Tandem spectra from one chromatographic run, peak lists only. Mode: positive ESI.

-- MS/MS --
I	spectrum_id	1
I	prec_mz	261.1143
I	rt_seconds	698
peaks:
261.113   100
256.946   5
254.929   11
204.977   8
125.100   9

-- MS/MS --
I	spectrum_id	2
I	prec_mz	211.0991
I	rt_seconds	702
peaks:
208.943   4
206.931   4
204.973   6
189.966   5
188.927   7
168.910   6
150.066   6
149.058   100
144.001   5
126.985   6
114.954   6
105.033   30

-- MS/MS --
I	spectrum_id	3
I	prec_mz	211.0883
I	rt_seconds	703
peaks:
211.092   5
195.124   9
193.926   6
193.125   6
190.921   6
188.923   13
185.966   5
171.974   8
170.996   4
150.063   5
149.060   100
149.040   9
148.884   10
109.097   6
108.048   9
105.033   45

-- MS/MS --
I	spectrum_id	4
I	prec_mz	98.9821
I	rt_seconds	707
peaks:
98.984   100
97.028   7
96.009   11
90.946   5
90.927   4
88.025   4
87.006   16
80.974   5
78.001   4

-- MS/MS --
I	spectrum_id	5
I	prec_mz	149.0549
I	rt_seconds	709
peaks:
137.030   9
132.005   11
124.031   11
124.018   7
119.941   8
105.032   100
105.011   8
89.059   7
84.957   6
77.039   10

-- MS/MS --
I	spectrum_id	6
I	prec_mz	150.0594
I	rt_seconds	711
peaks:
150.060   86
146.977   8
146.019   6
140.033   7
133.051   6
132.042   10
131.956   11
126.998   10
126.968   10
108.986   6
106.037   7
105.034   100

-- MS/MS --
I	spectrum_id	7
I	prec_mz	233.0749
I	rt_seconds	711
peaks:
228.938   30
227.897   32
211.940   23
209.895   35
209.067   23
209.046   27
197.007   23
170.909   31
158.925   19
117.002   27
105.038   100

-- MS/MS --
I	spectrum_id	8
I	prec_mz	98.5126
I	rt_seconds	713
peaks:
97.009   39
96.008   31
87.004   100
77.999   35

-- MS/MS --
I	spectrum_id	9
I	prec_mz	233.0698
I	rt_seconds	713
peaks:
229.953   36
228.962   42
227.960   39
226.901   50
218.065   50
217.962   47
215.023   58
215.001   36
213.044   61
211.928   27
210.938   80
208.980   45
198.017   27
193.052   50
190.959   56
190.882   47
188.924   100
170.913   33
163.029   50
146.963   44
115.961   27
111.044   33
105.033   77

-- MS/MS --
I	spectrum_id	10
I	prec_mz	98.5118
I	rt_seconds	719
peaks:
94.007   6
87.005   100
86.896   10

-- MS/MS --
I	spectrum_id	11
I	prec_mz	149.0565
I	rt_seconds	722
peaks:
149.059   100
131.951   1
126.973   3
121.029   1
106.037   4
105.033   26
95.051   4
78.042   1

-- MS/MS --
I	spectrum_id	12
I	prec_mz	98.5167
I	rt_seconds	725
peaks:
96.010   94
90.947   28
87.005   100
80.974   19

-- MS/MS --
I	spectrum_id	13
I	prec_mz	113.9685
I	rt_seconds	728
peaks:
108.958   30
101.017   5
100.942   19
90.947   100

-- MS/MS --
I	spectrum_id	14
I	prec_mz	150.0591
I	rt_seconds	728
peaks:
150.063   58
146.039   14
141.952   8
140.949   7
108.965   8
106.036   37
105.034   100
104.997   9
99.002   7
95.048   6
88.013   7

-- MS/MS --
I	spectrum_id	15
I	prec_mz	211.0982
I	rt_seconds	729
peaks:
191.978   11
188.928   9
187.021   5
168.924   6
162.903   8
158.973   10
152.100   5
150.063   26
150.035   8
149.060   100
133.086   10
118.924   6
105.033   59
97.099   6
77.038   6

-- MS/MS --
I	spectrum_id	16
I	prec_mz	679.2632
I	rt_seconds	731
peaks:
664.668   4
656.119   8
632.842   5
615.306   6
585.709   4
578.100   6
572.174   5
564.414   6
553.727   4
548.969   7
542.802   5
523.510   5
519.285   7
491.751   4
490.684   5
479.072   8
458.386   6
429.784   6
407.017   8
393.772   7
390.845   6
386.756   5
368.869   4
366.139   23
365.136   100
365.052   4
344.135   5
339.121   5
338.105   16
337.104   65
149.069   8

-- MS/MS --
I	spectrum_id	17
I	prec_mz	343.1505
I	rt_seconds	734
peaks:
341.269   4
335.042   3
326.828   2
324.873   4
304.870   4
300.879   4
293.081   3
284.020   3
283.026   3
278.948   4
238.929   4
208.861   2
179.996   3
169.001   3
165.085   4
164.080   17
163.075   100
149.060   5
144.978   4
105.033   16
79.095   4

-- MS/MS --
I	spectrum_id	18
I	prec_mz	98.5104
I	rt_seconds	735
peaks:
96.009   100
90.947   27

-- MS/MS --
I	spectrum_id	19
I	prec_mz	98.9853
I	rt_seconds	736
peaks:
98.985   100
97.010   8
96.005   8
87.007   32
80.971   11

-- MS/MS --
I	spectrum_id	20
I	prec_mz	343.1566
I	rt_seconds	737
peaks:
329.879   2
321.881   3
309.874   2
293.021   3
270.905   3
270.852   3
195.013   3
164.080   13
163.075   100
159.010   2
149.058   8
109.101   2
105.036   18

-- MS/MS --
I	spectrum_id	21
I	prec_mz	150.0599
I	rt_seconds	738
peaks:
150.063   46
144.966   14
132.002   11
126.974   9
122.019   13
106.037   7
105.033   100
97.969   9
95.048   10
94.966   7

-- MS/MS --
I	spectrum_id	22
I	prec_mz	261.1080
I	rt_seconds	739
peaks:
261.110   100
248.892   8
236.962   10
234.908   9
232.937   6
227.134   9
186.942   7
180.139   7
149.064   6
104.050   11

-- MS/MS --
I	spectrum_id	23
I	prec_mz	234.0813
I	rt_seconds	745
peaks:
234.083   39
211.935   54
207.051   63
205.091   36
204.053   54
203.081   40
197.008   37
193.854   37
191.007   42
188.927   100
170.913   70
169.007   28
164.984   24
154.944   30
151.924   25
131.986   49
105.043   49
98.097   36

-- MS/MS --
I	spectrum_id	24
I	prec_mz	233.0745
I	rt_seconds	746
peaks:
218.057   68
215.169   43
215.028   32
211.933   34
209.914   45
207.054   38
204.040   43
201.926   47
197.008   45
190.116   49
179.005   96
170.943   40
163.074   32
156.972   45
150.984   34
149.018   32
106.038   34
105.033   100
79.054   53

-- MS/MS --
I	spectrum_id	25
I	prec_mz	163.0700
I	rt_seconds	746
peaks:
139.980   19
139.959   9
118.967   12
105.035   100

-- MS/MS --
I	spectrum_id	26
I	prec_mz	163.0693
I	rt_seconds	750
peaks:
144.956   28
139.984   41
120.979   22
117.980   22
117.057   23
105.030   100

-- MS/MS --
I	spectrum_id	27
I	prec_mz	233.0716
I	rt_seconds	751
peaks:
225.867   34
218.081   64
213.986   27
211.940   25
205.931   28
197.015   51
193.916   30
178.987   28
168.072   27
150.909   24
149.898   33
121.010   33
105.035   100

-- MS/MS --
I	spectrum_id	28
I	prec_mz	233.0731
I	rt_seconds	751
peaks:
229.954   33
228.960   48
221.068   33
219.016   50
218.069   54
215.020   44
214.953   31
211.940   87
210.940   41
209.063   54
207.048   37
204.946   31
197.013   46
188.917   46
170.916   46
168.972   35
164.978   41
163.979   46
140.954   41
126.054   46
112.037   70
105.031   100
100.971   30
77.038   44

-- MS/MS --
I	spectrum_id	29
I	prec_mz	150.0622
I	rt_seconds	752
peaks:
150.061   94
132.002   14
121.030   6
106.036   19
105.034   100
77.036   9

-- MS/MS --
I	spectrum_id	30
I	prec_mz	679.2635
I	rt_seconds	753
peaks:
673.005   5
666.625   4
648.174   7
637.664   3
618.656   4
615.636   7
586.702   4
585.887   6
551.213   4
525.113   10
511.571   5
502.433   4
498.117   4
468.247   5
467.024   4
465.086   5
405.013   5
391.092   4
389.836   4
371.807   5
367.138   3
366.135   8
365.136   100
365.094   5
365.015   6
362.996   4
339.117   6
339.066   5
338.104   23
337.106   68
246.019   4

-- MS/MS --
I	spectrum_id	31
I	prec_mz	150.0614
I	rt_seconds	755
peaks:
150.064   61
144.985   11
140.946   11
132.002   13
126.972   15
122.018   12
118.924   11
106.037   13
105.098   11
105.034   100
104.920   11

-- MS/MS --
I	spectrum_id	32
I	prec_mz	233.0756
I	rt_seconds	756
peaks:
233.079   100
217.002   3
211.941   13
197.022   5
190.956   3
184.016   5
172.960   4
125.097   5
105.034   10

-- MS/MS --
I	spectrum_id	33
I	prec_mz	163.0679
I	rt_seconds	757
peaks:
159.969   31
136.985   20
134.974   15
105.033   100
91.055   13

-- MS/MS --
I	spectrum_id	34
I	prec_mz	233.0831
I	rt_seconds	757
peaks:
218.068   89
215.019   54
214.970   35
210.933   38
209.065   100
189.025   35
179.001   37
162.988   46
159.009   35
119.086   33
105.030   84

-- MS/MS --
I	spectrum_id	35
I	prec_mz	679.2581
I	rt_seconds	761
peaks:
654.949   8
650.374   7
648.798   4
638.968   4
598.757   4
560.712   7
559.776   7
555.641   5
543.031   4
512.085   5
491.914   4
485.795   6
479.094   5
468.807   5
434.067   4
433.911   6
404.035   8
389.045   6
380.827   7
377.963   5
367.149   6
366.145   23
365.138   100
365.006   6
352.877   5
337.142   7
337.103   68
316.956   5
314.869   5
296.839   4
226.105   8
155.082   5
105.034   21
94.076   7

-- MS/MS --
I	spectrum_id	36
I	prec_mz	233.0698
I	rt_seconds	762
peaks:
230.995   38
218.072   39
215.027   82
211.062   43
209.067   87
206.988   26
204.950   74
197.013   44
193.931   38
136.925   34
112.989   52
105.036   100

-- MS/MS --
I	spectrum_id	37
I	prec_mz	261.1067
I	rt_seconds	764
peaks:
261.109   100
237.947   10
236.901   8
200.044   6
190.017   12
170.993   5
140.902   6
125.096   8
105.029   9

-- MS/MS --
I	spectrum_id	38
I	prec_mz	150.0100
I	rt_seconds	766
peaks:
132.002   9
126.970   12
105.034   100
90.945   13

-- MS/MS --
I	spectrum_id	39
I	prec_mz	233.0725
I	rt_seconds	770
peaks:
221.884   19
220.979   23
219.076   36
218.077   31
211.950   49
209.072   65
209.042   28
197.005   26
192.097   24
179.001   21
174.008   23
163.073   19
162.903   26
134.960   18
126.012   19
105.033   100

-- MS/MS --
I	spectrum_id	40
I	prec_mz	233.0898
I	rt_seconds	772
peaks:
209.064   34
206.043   17
202.985   11
201.990   12
193.932   15
187.962   11
186.920   11
180.908   12
176.983   13
168.993   15
168.920   10
160.995   22
132.958   13
118.921   12
117.934   17
105.032   100

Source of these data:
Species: Homo sapiens
Acquired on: maXis
Preparation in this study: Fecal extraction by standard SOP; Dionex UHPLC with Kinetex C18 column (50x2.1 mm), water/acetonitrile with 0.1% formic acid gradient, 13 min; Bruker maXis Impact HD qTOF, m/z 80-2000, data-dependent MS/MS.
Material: feces
Data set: Danone fermentation study
